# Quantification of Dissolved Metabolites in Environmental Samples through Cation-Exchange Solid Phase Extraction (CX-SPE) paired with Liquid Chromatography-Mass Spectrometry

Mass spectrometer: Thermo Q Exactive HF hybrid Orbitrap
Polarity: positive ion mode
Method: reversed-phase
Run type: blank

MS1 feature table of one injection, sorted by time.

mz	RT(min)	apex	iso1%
360.969	0.70	1.8e5	-
374.195	0.70	1.8e5	-
159.076	0.70	1.7e5	-
179.970	0.70	1.6e5	-
147.076	0.70	1.5e5	-
146.081	0.70	1.4e5	-
711.040	0.70	1.4e5	-
365.106	0.70	1.3e5	-
148.060	0.70	1.3e5	-
252.144	0.70	1.2e5	-
731.302	0.70	1.0e5	-
816.280	0.70	9.9e4	-
287.879	0.70	9.6e4	-
275.991	0.70	3.9e5	-
160.108	0.70	3.8e5	-
173.030	0.70	3.6e5	-
95.019	0.70	3.2e5	-
178.107	0.70	3.2e5	-
391.284	0.70	2.6e5	-
447.347	0.70	1.8e5	-
162.076	0.70	1.3e5	-
151.070	0.70	1.0e5	-
134.045	0.70	8.9e4	-
132.043	0.70	7.6e4	-
175.071	0.70	6.7e4	-
297.921	0.70	6.6e4	-
157.097	0.70	6.0e4	-
541.084	0.71	3.4e5	-
225.196	0.71	2.7e5	-
129.066	0.71	1.7e5	-
151.112	0.71	1.5e5	-
95.025	0.71	1.3e5	-
132.077	0.71	1.1e5	-
273.127	0.71	1.0e5	-
129.091	0.71	1.0e5	-
115.051	0.71	9.3e4	-
245.965	0.71	9.2e4	-
336.150	0.71	8.3e4	-
200.146	0.71	8.2e4	-
289.971	0.71	8.0e4	-
147.080	0.71	5.5e4	-
238.086	0.71	3.3e5	-
113.035	0.71	2.9e5	-
375.038	0.71	2.7e5	-
112.018	0.71	2.5e5	-
164.080	0.71	2.5e5	-
125.071	0.71	2.3e5	-
439.116	0.71	2.1e5	-
98.084	0.71	1.1e5	-
397.020	0.71	1.0e5	-
125.082	0.71	9.8e4	-
172.108	0.71	9.7e4	-
209.052	0.71	9.5e4	-
236.149	0.71	9.5e4	-
169.080	0.71	9.2e4	-
370.184	0.71	8.7e4	-
472.079	0.71	8.2e4	-
455.103	0.71	8.2e4	-
179.012	0.71	7.9e4	-
155.082	0.71	7.3e4	-
207.985	0.71	5.7e4	-
209.583	0.71	5.4e4	-
264.025	0.71	5.3e4	-
206.154	0.71	5.2e4	-
178.998	0.72	3.4e5	-
119.045	0.72	3.3e5	-
156.113	0.72	3.1e5	-
99.513	0.72	3.0e5	-
170.469	0.72	2.0e5	-
169.977	0.72	2.0e5	-
232.027	0.72	1.9e5	-
276.975	0.72	1.9e5	-
184.986	0.72	1.8e5	-
203.971	0.72	1.8e5	-
176.960	0.72	1.4e5	-
97.077	0.72	1.2e5	-
111.985	0.72	9.9e4	-
112.967	0.72	9.1e4	-
110.522	0.72	8.8e4	-
236.939	0.72	7.9e4	-
133.065	0.72	7.3e4	-
214.017	0.72	6.9e4	-
97.084	0.72	6.6e4	-
253.970	0.72	5.8e4	-
112.979	0.72	5.4e4	-
178.123	0.72	5.2e4	-
275.889	0.72	3.5e5	-
166.108	0.72	3.4e5	-
168.025	0.72	3.2e5	-
156.991	0.72	3.2e5	-
186.956	0.72	2.9e5	-
137.988	0.72	2.8e5	-
137.971	0.72	2.5e5	-
130.967	0.72	2.5e5	-
185.944	0.72	2.3e5	-
356.059	0.72	2.2e5	-
141.984	0.72	1.8e5	-
116.972	0.72	1.7e5	-
320.874	0.72	1.3e5	-
214.254	0.72	1.3e5	-
